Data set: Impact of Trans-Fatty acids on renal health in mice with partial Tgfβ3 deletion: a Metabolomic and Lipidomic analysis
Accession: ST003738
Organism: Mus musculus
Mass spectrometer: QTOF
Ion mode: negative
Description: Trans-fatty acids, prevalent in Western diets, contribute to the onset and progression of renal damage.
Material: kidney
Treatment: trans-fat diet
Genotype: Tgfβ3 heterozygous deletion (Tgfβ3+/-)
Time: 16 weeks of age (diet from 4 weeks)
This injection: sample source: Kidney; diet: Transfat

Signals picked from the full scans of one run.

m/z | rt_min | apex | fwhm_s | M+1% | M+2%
672.027 | 8.59 | 1.2e3 | 308 | - | -
957.982 | 8.59 | 1.2e3 | 9 | 59 | -
301.932 | 8.60 | 1.4e3 | 147 | - | -
129.976 | 8.67 | 1.8e3 | 296 | - | -
296.992 | 8.67 | 9.9e2 | 44 | - | -
176.954 | 8.69 | 1.1e3 | 27 | - | -
255.943 | 8.70 | 1.1e3 | 89 | - | -
151.895 | 8.70 | 9.6e2 | 34 | - | -
221.976 | 8.72 | 1.0e3 | 21 | - | -
597.011 | 8.75 | 1.0e3 | 167 | - | -
534.021 | 8.77 | 1.5e3 | 298 | - | -
812.512 | 8.79 | 1.4e3 | 23 | - | -
533.023 | 8.84 | 2.0e3 | 474 | - | -
828.540 | 8.84 | 1.1e3 | 57 | - | -
374.955 | 8.87 | 2.6e3 | 148 | - | -
131.897 | 8.87 | 9.2e2 | 240 | - | -
352.859 | 8.89 | 1.9e3 | 45 | - | -
884.564 | 8.92 | 1.0e3 | 60 | - | -
376.950 | 8.94 | 1.2e3 | 148 | - | -
956.979 | 8.95 | 1.7e3 | 15 | 59 | -
798.525 | 8.95 | 9.4e2 | 69 | - | -
460.003 | 9.04 | 1.9e3 | 265 | - | -
451.969 | 9.05 | 9.0e2 | 138 | - | -
118.941 | 9.07 | 1.1e3 | 65 | - | -
818.550 | 9.07 | 1.0e3 | 32 | - | -
521.992 | 9.09 | 2.4e3 | 149 | - | -
256.934 | 9.10 | 1.5e3 | 148 | - | -
816.538 | 9.10 | 1.4e3 | 42 | - | -
330.953 | 9.12 | 1.9e3 | 149 | - | -
363.928 | 9.12 | 1.3e3 | 142 | - | -
248.080 | 9.14 | 9.1e2 | 113 | - | -
329.958 | 9.15 | 1.3e3 | 141 | - | -
523.989 | 9.15 | 1.3e3 | 151 | - | -
311.963 | 9.15 | 9.8e2 | 70 | - | -
754.077 | 9.17 | 3.1e3 | 566 | - | -
449.971 | 9.17 | 1.8e3 | 149 | - | -
522.993 | 9.17 | 1.1e3 | 132 | - | -
465.921 | 9.20 | 1.1e3 | 137 | - | -
819.067 | 9.20 | 9.7e2 | 27 | - | -
289.907 | 9.20 | 9.7e2 | 51 | - | -
598.008 | 9.22 | 1.1e3 | 251 | - | -
596.010 | 9.25 | 1.8e3 | 263 | - | -
448.976 | 9.25 | 1.5e3 | 147 | - | -
820.064 | 9.25 | 9.5e2 | 34 | - | -
427.859 | 9.25 | 9.1e2 | 47 | - | -
754.503 | 9.29 | 1.1e3 | 79 | - | -
310.965 | 9.30 | 1.5e3 | 73 | - | -
948.990 | 9.32 | 2.9e3 | 6 | 99 | -
971.992 | 9.32 | 1.3e3 | 8 | 70 | -
201.895 | 9.32 | 9.6e2 | 206 | - | -
218.885 | 9.34 | 9.8e2 | 34 | - | -
352.861 | 9.35 | 1.9e3 | 20 | - | -
294.182 | 9.37 | 9.0e2 | 370 | - | -
888.937 | 9.39 | 9.6e2 | 148 | - | -
560.215 | 9.40 | 2.3e3 | 23 | 35 | -
564.252 | 9.40 | 1.7e3 | 13 | 31 | -
916.619 | 9.40 | 1.0e3 | 12 | - | -
137.899 | 9.40 | 9.3e2 | 65 | - | -
304.914 | 9.42 | 2.9e3 | 436 | - | -
546.189 | 9.42 | 2.0e3 | 13 | 35 | 100
485.274 | 9.42 | 1.8e3 | 13 | - | -
495.324 | 9.42 | 1.4e3 | 11 | - | -
950.946 | 9.42 | 1.2e3 | 51 | - | -
611.319 | 9.42 | 1.2e3 | 16 | - | -
974.932 | 9.42 | 1.1e3 | 60 | - | -
486.277 | 9.42 | 1.0e3 | 8 | - | -
151.895 | 9.42 | 9.2e2 | 47 | - | -
887.671 | 9.44 | 3.0e3 | 11 | 76 | 26
552.268 | 9.44 | 1.8e3 | 18 | 46 | 49
338.874 | 9.44 | 1.7e3 | 244 | - | -
531.239 | 9.44 | 1.2e3 | 13 | - | -
514.276 | 9.44 | 1.1e3 | 16 | 46 | -
529.238 | 9.44 | 9.0e2 | 11 | - | -
440.888 | 9.44 | 8.9e2 | 72 | - | -
352.858 | 9.45 | 2.5e3 | 30 | - | -
554.223 | 9.45 | 1.5e3 | 18 | - | -
437.815 | 9.45 | 9.6e2 | 255 | - | -
420.844 | 9.47 | 1.5e3 | 284 | - | -
160.989 | 9.49 | 1.8e3 | 67 | - | -
262.859 | 9.49 | 1.3e3 | 201 | - | -
151.923 | 9.50 | 1.3e3 | 37 | - | -
326.904 | 9.50 | 1.0e3 | 168 | - | -
122.931 | 9.50 | 9.2e2 | 46 | - | -
68.996 | 9.52 | 9.1e2 | 105 | - | -
1038.927 | 9.54 | 8.8e2 | 242 | - | -
114.989 | 9.55 | 3.1e3 | 403 | - | -
740.486 | 9.55 | 1.3e3 | 19 | - | -
225.006 | 9.57 | 1.2e3 | 46 | - | -
176.951 | 9.59 | 1.0e3 | 45 | - | -
239.905 | 9.60 | 1.6e3 | 126 | - | -
310.931 | 9.64 | 1.7e3 | 237 | - | -
145.897 | 9.65 | 1.1e3 | 39 | - | -
94.918 | 9.67 | 1.1e3 | 51 | - | -
874.587 | 9.67 | 9.9e2 | 15 | 67 | -
920.595 | 9.69 | 2.2e3 | 18 | 64 | 26
202.929 | 9.69 | 9.2e2 | 216 | - | -
375.844 | 9.74 | 8.9e2 | 51 | - | -
282.011 | 9.79 | 1.5e3 | 236 | - | -
798.527 | 9.80 | 2.2e3 | 21 | - | -
744.048 | 9.80 | 1.7e3 | 257 | - | -
131.951 | 9.80 | 9.6e2 | 26 | - | -
258.915 | 9.80 | 8.8e2 | 65 | - | -
725.122 | 9.84 | 1.6e3 | 101 | - | -
131.896 | 9.84 | 9.7e2 | 8 | - | -
799.531 | 9.85 | 1.2e3 | 15 | 48 | -
255.941 | 9.87 | 1.1e3 | 21 | - | -
915.600 | 9.87 | 9.6e2 | 54 | - | -
152.898 | 9.87 | 9.0e2 | 103 | - | -
138.907 | 9.87 | 8.8e2 | 86 | - | -
164.929 | 9.89 | 1.5e3 | 182 | - | -
742.502 | 9.89 | 1.2e3 | 21 | - | -
866.553 | 9.89 | 1.0e3 | 68 | - | -
161.894 | 9.89 | 9.3e2 | 101 | - | -
804.518 | 9.89 | 8.9e2 | 51 | - | -
693.495 | 9.90 | 8.8e2 | 35 | - | -
842.551 | 9.92 | 1.4e3 | 42 | - | -
844.568 | 9.92 | 9.3e2 | 116 | - | -
219.968 | 9.94 | 2.0e3 | 306 | - | -
779.504 | 9.97 | 1.6e3 | 23 | - | -
746.045 | 9.97 | 1.4e3 | 260 | - | -
284.986 | 9.99 | 8.8e2 | 166 | - | -
244.972 | 10.00 | 1.2e3 | 62 | - | -
1066.651 | 10.02 | 9.2e2 | 26 | 59 | -
429.048 | 10.04 | 2.5e3 | 208 | - | -
844.486 | 10.04 | 1.5e3 | 14 | 53 | -
830.555 | 10.05 | 1.1e3 | 38 | - | -
301.932 | 10.07 | 1.6e3 | 257 | - | -
182.897 | 10.09 | 9.3e2 | 44 | - | -
211.021 | 10.10 | 9.5e2 | 179 | - | -
433.967 | 10.12 | 9.0e2 | 90 | - | -
560.231 | 10.14 | 1.0e3 | 12 | - | -
972.586 | 10.15 | 1.7e3 | 16 | 51 | -
558.233 | 10.15 | 1.5e3 | 13 | - | -
858.594 | 10.15 | 1.5e3 | 17 | 52 | -
549.338 | 10.15 | 1.4e3 | 9 | - | -
574.451 | 10.15 | 1.1e3 | 17 | - | -
128.932 | 10.19 | 9.5e2 | 27 | - | -
568.262 | 10.20 | 1.2e3 | 14 | - | -
564.345 | 10.20 | 8.9e2 | 10 | - | -
403.048 | 10.22 | 1.2e3 | 141 | - | -
225.916 | 10.24 | 1.3e3 | 206 | - | -
430.048 | 10.24 | 9.6e2 | 159 | - | -
255.942 | 10.25 | 1.3e3 | 100 | - | -
311.962 | 10.25 | 1.1e3 | 75 | - | -
1086.678 | 10.32 | 1.3e3 | 11 | 54 | -
221.976 | 10.34 | 9.5e2 | 15 | - | -
283.008 | 10.35 | 1.0e3 | 39 | - | -
110.980 | 10.39 | 1.2e3 | 8 | - | -
726.119 | 10.39 | 9.9e2 | 127 | - | -
180.917 | 10.40 | 1.5e3 | 256 | - | -
745.048 | 10.40 | 1.2e3 | 256 | - | -
371.958 | 10.40 | 9.7e2 | 147 | - | -
61.989 | 10.45 | 1.0e3 | 9 | - | -
356.030 | 10.47 | 2.8e3 | 175 | - | -
104.929 | 10.49 | 9.0e2 | 112 | - | -
218.868 | 10.50 | 1.2e3 | 311 | - | -
176.950 | 10.50 | 9.6e2 | 5 | - | -
193.030 | 10.52 | 1.1e3 | 77 | - | -
670.029 | 10.55 | 1.7e3 | 259 | - | -
402.976 | 10.55 | 1.1e3 | 169 | - | -
117.931 | 10.57 | 1.5e3 | 106 | - | -
162.839 | 10.57 | 1.2e3 | 143 | - | -
258.915 | 10.57 | 9.6e2 | 20 | - | -
1084.663 | 10.59 | 9.0e2 | 10 | 80 | -
1038.658 | 10.62 | 1.0e3 | 9 | 48 | -
1225.741 | 10.65 | 1.2e3 | 13 | 64 | -
869.573 | 10.65 | 9.0e2 | 76 | - | -
801.136 | 10.67 | 1.2e3 | 157 | - | -
377.948 | 10.67 | 1.1e3 | 55 | - | -
449.971 | 10.69 | 2.0e3 | 233 | - | -
233.861 | 10.69 | 1.0e3 | 248 | - | -
868.570 | 10.70 | 1.6e3 | 69 | - | -
383.353 | 10.70 | 1.0e3 | 28 | - | -
743.531 | 10.70 | 1.0e3 | 28 | 44 | -
146.960 | 10.75 | 1.1e3 | 10 | - | -
804.520 | 10.75 | 1.1e3 | 48 | - | -
794.508 | 10.77 | 1.9e3 | 15 | 61 | 41
743.509 | 10.79 | 1.1e3 | 7 | - | -
68.996 | 10.79 | 8.9e2 | 24 | - | -
742.502 | 10.82 | 1.3e3 | 21 | - | -
800.137 | 10.84 | 1.6e3 | 176 | - | -
296.992 | 10.84 | 1.1e3 | 139 | - | -
876.604 | 10.85 | 2.0e3 | 14 | - | -
798.528 | 10.87 | 2.0e3 | 34 | - | -
503.066 | 10.90 | 1.6e3 | 172 | - | -
719.534 | 10.92 | 3.3e3 | 24 | 45 | -
742.545 | 10.92 | 2.2e3 | 15 | 58 | -
357.027 | 10.92 | 1.7e3 | 176 | - | -
819.067 | 10.92 | 1.6e3 | 250 | - | -
740.488 | 10.92 | 1.3e3 | 17 | - | -
363.928 | 10.94 | 1.4e3 | 170 | - | -
877.607 | 10.94 | 1.1e3 | 13 | - | -
57.951 | 10.94 | 1.0e3 | 67 | - | -
773.142 | 10.94 | 8.9e2 | 169 | - | -
743.490 | 10.95 | 1.7e3 | 32 | - | -
810.529 | 10.95 | 9.4e2 | 19 | - | -
788.524 | 11.00 | 1.2e3 | 37 | - | -
281.967 | 11.00 | 9.1e2 | 92 | - | -
129.936 | 11.02 | 8.9e2 | 110 | - | -
598.008 | 11.04 | 1.3e3 | 253 | 41 | -
1022.662 | 11.10 | 2.3e3 | 12 | 52 | -
448.976 | 11.10 | 1.5e3 | 169 | - | -
283.008 | 11.14 | 1.2e3 | 52 | - | -
1136.655 | 11.15 | 1.1e3 | 13 | - | -
818.066 | 11.17 | 2.3e3 | 255 | - | -
293.987 | 11.19 | 2.3e3 | 284 | - | -
821.064 | 11.20 | 1.1e3 | 255 | - | -
295.992 | 11.22 | 1.6e3 | 178 | - | -
176.952 | 11.22 | 9.9e2 | 18 | - | -
225.005 | 11.24 | 1.1e3 | 133 | - | -
218.885 | 11.27 | 8.8e2 | 34 | - | -
241.059 | 11.29 | 9.2e2 | 64 | - | -
782.532 | 11.30 | 2.6e3 | 22 | - | -
846.500 | 11.32 | 2.2e3 | 13 | 46 | 31
865.503 | 11.32 | 1.3e3 | 17 | 64 | -
799.140 | 11.34 | 1.7e3 | 169 | - | -
764.523 | 11.34 | 1.0e3 | 75 | - | -
430.006 | 11.35 | 1.7e3 | 256 | - | -
974.601 | 11.37 | 2.3e3 | 13 | 56 | -
239.905 | 11.37 | 1.1e3 | 56 | - | -
152.898 | 11.37 | 9.1e2 | 49 | - | -
804.071 | 11.37 | 8.9e2 | 159 | - | -
959.526 | 11.39 | 1.2e3 | 13 | 91 | -
685.529 | 11.40 | 2.6e3 | 33 | - | -
860.610 | 11.42 | 1.7e3 | 15 | 49 | -
244.973 | 11.42 | 9.2e2 | 75 | - | -
820.064 | 11.44 | 1.8e3 | 257 | - | -
577.085 | 11.44 | 1.3e3 | 221 | - | -
881.523 | 11.44 | 1.3e3 | 34 | - | -
841.501 | 11.44 | 1.1e3 | 18 | - | -
842.515 | 11.44 | 1.1e3 | 26 | - | -
1051.943 | 11.44 | 8.9e2 | 419 | - | -
136.863 | 11.44 | 8.8e2 | 45 | - | -
891.478 | 11.45 | 1.1e3 | 28 | 55 | -
760.557 | 11.49 | 1.3e3 | 12 | - | -
686.533 | 11.49 | 1.2e3 | 31 | - | -
625.107 | 11.50 | 9.9e2 | 198 | - | -
207.976 | 11.50 | 9.1e2 | 28 | - | -
818.508 | 11.52 | 1.9e3 | 36 | - | -
890.472 | 11.52 | 1.3e3 | 33 | - | -
554.479 | 11.55 | 1.3e3 | 13 | - | -
164.929 | 11.57 | 1.3e3 | 166 | - | -
534.021 | 11.59 | 1.7e3 | 253 | - | -
289.907 | 11.59 | 9.1e2 | 142 | - | -
175.962 | 11.59 | 8.9e2 | 30 | - | -
794.510 | 11.60 | 2.0e3 | 40 | - | -
237.020 | 11.64 | 1.1e3 | 167 | - | -
294.955 | 11.65 | 9.7e2 | 226 | - | -
783.536 | 11.69 | 1.5e3 | 14 | - | -
465.920 | 11.69 | 1.1e3 | 245 | - | -
765.575 | 11.72 | 1.5e3 | 18 | - | -
129.867 | 11.72 | 1.3e3 | 53 | - | -
114.949 | 11.72 | 1.0e3 | 49 | - | -
263.866 | 11.74 | 9.0e2 | 13 | - | -
316.948 | 11.79 | 1.1e3 | 262 | - | -
329.958 | 11.80 | 1.4e3 | 165 | - | -
176.951 | 11.80 | 1.0e3 | 65 | - | -
763.560 | 11.82 | 1.4e3 | 25 | - | -
184.950 | 11.82 | 8.9e2 | 6 | - | -
283.008 | 11.84 | 1.2e3 | 76 | - | -
378.919 | 11.87 | 1.4e3 | 152 | - | -
651.104 | 11.87 | 1.4e3 | 172 | - | -
375.844 | 11.87 | 9.1e2 | 90 | - | -
374.955 | 11.89 | 2.8e3 | 172 | - | -
94.918 | 11.89 | 1.1e3 | 119 | - | -
258.916 | 11.89 | 1.0e3 | 46 | - | -
256.935 | 11.90 | 1.8e3 | 251 | - | -
764.560 | 11.90 | 8.7e2 | 27 | - | -
879.088 | 11.92 | 1.0e3 | 237 | - | -
406.862 | 11.92 | 9.7e2 | 348 | - | -
521.992 | 11.95 | 2.5e3 | 243 | - | -
330.953 | 11.95 | 2.0e3 | 174 | 33 | -
97.932 | 11.97 | 9.2e2 | 54 | - | -
522.993 | 12.00 | 1.3e3 | 222 | - | -
128.933 | 12.00 | 1.0e3 | 77 | - | -
181.926 | 12.02 | 2.0e3 | 194 | - | -
596.010 | 12.02 | 1.9e3 | 250 | - | -
717.471 | 12.07 | 1.3e3 | 35 | - | -
880.085 | 12.09 | 1.0e3 | 216 | - | -
242.944 | 12.10 | 2.4e3 | 384 | - | -
352.860 | 12.10 | 2.3e3 | 84 | - | -
226.967 | 12.10 | 1.6e3 | 66 | - | -
698.558 | 12.10 | 9.6e2 | 11 | - | -
172.866 | 12.10 | 8.9e2 | 36 | - | -
248.962 | 12.12 | 2.2e3 | 273 | - | -
365.922 | 12.14 | 1.0e3 | 67 | - | -
746.505 | 12.14 | 9.0e2 | 30 | - | -
460.002 | 12.19 | 2.0e3 | 251 | - | -
597.011 | 12.19 | 9.9e2 | 250 | - | -
534.490 | 12.20 | 1.4e3 | 15 | 40 | -
570.466 | 12.20 | 1.1e3 | 19 | - | -
443.830 | 12.20 | 9.7e2 | 138 | - | -
523.989 | 12.22 | 1.8e3 | 173 | 41 | -
597.485 | 12.22 | 1.3e3 | 18 | 50 | -
239.904 | 12.22 | 1.2e3 | 10 | - | -
669.383 | 12.24 | 1.8e3 | 16 | 41 | 53
672.027 | 12.24 | 1.4e3 | 233 | - | -
748.514 | 12.24 | 1.3e3 | 46 | - | -
377.948 | 12.24 | 9.0e2 | 58 | - | -
745.500 | 12.25 | 1.9e3 | 28 | - | -
394.891 | 12.25 | 1.1e3 | 143 | - | -
878.088 | 12.27 | 1.3e3 | 190 | - | -
771.563 | 12.29 | 1.5e3 | 23 | 77 | -
376.951 | 12.30 | 1.4e3 | 167 | - | -
798.529 | 12.32 | 1.7e3 | 25 | - | -
160.842 | 12.32 | 1.2e3 | 179 | - | -
693.471 | 12.32 | 9.6e2 | 26 | - | -
853.579 | 12.34 | 9.0e2 | 135 | - | -
607.040 | 12.40 | 2.0e3 | 293 | - | -
57.951 | 12.40 | 1.0e3 | 35 | - | -
104.929 | 12.40 | 9.8e2 | 128 | - | -
451.969 | 12.40 | 8.9e2 | 179 | - | -
782.532 | 12.42 | 1.9e3 | 19 | 58 | -
401.975 | 12.42 | 1.0e3 | 242 | - | -
806.531 | 12.42 | 9.1e2 | 53 | - | -
459.004 | 12.44 | 3.1e3 | 261 | - | -
370.003 | 12.44 | 2.4e3 | 290 | 34 | -
110.982 | 12.45 | 1.5e3 | 173 | - | -
814.105 | 12.45 | 1.0e3 | 299 | - | -
874.144 | 12.45 | 1.0e3 | 9 | - | -
533.022 | 12.47 | 2.2e3 | 294 | - | -
265.972 | 12.47 | 2.1e3 | 369 | - | -
831.507 | 12.47 | 1.3e3 | 32 | - | -
764.553 | 12.49 | 1.6e3 | 23 | 52 | -
682.056 | 12.49 | 1.4e3 | 165 | - | -
861.544 | 12.49 | 1.2e3 | 25 | 70 | 70
1029.468 | 12.49 | 1.0e3 | 31 | - | -
890.488 | 12.49 | 9.6e2 | 27 | 72 | -
738.537 | 12.50 | 1.7e3 | 29 | - | -
568.495 | 12.50 | 1.4e3 | 11 | - | -
1013.496 | 12.50 | 1.3e3 | 24 | 65 | -
805.526 | 12.50 | 1.0e3 | 16 | - | -
960.476 | 12.52 | 2.2e3 | 27 | 70 | -
807.506 | 12.52 | 2.1e3 | 30 | 60 | -
914.470 | 12.52 | 1.4e3 | 24 | - | -
867.520 | 12.52 | 1.2e3 | 28 | - | -
844.518 | 12.52 | 8.9e2 | 28 | - | -
951.527 | 12.54 | 2.8e3 | 27 | 63 | 20
847.489 | 12.54 | 1.6e3 | 26 | - | -
831.094 | 12.54 | 1.3e3 | 361 | - | -
1051.449 | 12.54 | 1.0e3 | 28 | - | -
895.497 | 12.55 | 1.9e3 | 30 | 64 | 55
945.509 | 12.55 | 1.8e3 | 27 | 88 | 46
1019.513 | 12.55 | 1.3e3 | 22 | - | -
292.983 | 12.55 | 1.0e3 | 46 | - | -
671.030 | 12.55 | 1.0e3 | 254 | - | -
256.953 | 12.55 | 9.8e2 | 31 | - | -
225.006 | 12.55 | 9.5e2 | 35 | - | -
820.529 | 12.57 | 2.4e3 | 35 | - | -
915.476 | 12.57 | 2.1e3 | 28 | 56 | -
982.457 | 12.57 | 1.3e3 | 26 | - | -
1028.461 | 12.57 | 1.1e3 | 26 | - | -
962.483 | 12.57 | 9.0e2 | 23 | - | -
433.967 | 12.57 | 9.0e2 | 87 | - | -
780.517 | 12.59 | 1.8e3 | 17 | 50 | -
843.515 | 12.59 | 1.6e3 | 25 | - | -
983.463 | 12.59 | 1.3e3 | 22 | - | -
800.133 | 12.59 | 1.0e3 | 82 | - | -
797.547 | 12.59 | 9.6e2 | 21 | - | -
963.483 | 12.59 | 8.9e2 | 20 | - | -
369.012 | 12.59 | 8.8e2 | 190 | - | -
877.523 | 12.60 | 3.1e3 | 22 | - | -
829.096 | 12.60 | 2.8e3 | 294 | - | -
894.497 | 12.60 | 2.2e3 | 27 | - | -
879.515 | 12.60 | 1.9e3 | 24 | - | -
739.535 | 12.60 | 1.7e3 | 27 | - | -
608.039 | 12.62 | 1.4e3 | 159 | - | -
244.973 | 12.62 | 1.1e3 | 47 | - | -
821.526 | 12.63 | 1.1e3 | 30 | - | -
743.486 | 12.67 | 1.8e3 | 41 | - | -
822.539 | 12.70 | 1.4e3 | 20 | 50 | -
804.480 | 12.72 | 1.5e3 | 24 | 63 | -
236.952 | 12.72 | 1.5e3 | 232 | - | -
311.962 | 12.72 | 1.1e3 | 167 | - | -
196.970 | 12.72 | 1.1e3 | 62 | - | -
339.988 | 12.75 | 2.3e3 | 261 | - | -
875.149 | 12.75 | 1.1e3 | 148 | - | -
762.507 | 12.75 | 1.1e3 | 39 | - | -
805.517 | 12.75 | 9.1e2 | 19 | - | -
386.983 | 12.80 | 1.2e3 | 103 | - | -
744.489 | 12.82 | 8.8e2 | 38 | - | -
796.532 | 12.83 | 2.3e3 | 38 | 37 | -
97.932 | 12.83 | 1.1e3 | 22 | - | -
411.384 | 12.83 | 9.6e2 | 21 | - | -
295.992 | 12.85 | 1.6e3 | 86 | - | -
176.951 | 12.92 | 1.0e3 | 38 | - | -
935.595 | 12.92 | 1.0e3 | 29 | - | -
292.981 | 12.95 | 1.2e3 | 11 | - | -
381.232 | 12.97 | 1.0e3 | 136 | - | -
839.506 | 12.97 | 9.3e2 | 34 | - | -
68.996 | 12.98 | 1.0e3 | 118 | - | -
164.895 | 12.98 | 9.7e2 | 348 | - | -
835.527 | 13.00 | 1.1e3 | 39 | - | -
1036.994 | 13.03 | 1.0e3 | 505 | - | -
901.508 | 13.03 | 9.3e2 | 14 | - | -
352.865 | 13.05 | 1.5e3 | 11 | - | -
123.005 | 13.08 | 1.1e3 | 98 | - | -
226.966 | 13.08 | 1.1e3 | 63 | - | -
925.504 | 13.08 | 9.9e2 | 21 | - | -
518.039 | 13.08 | 9.4e2 | 198 | - | -
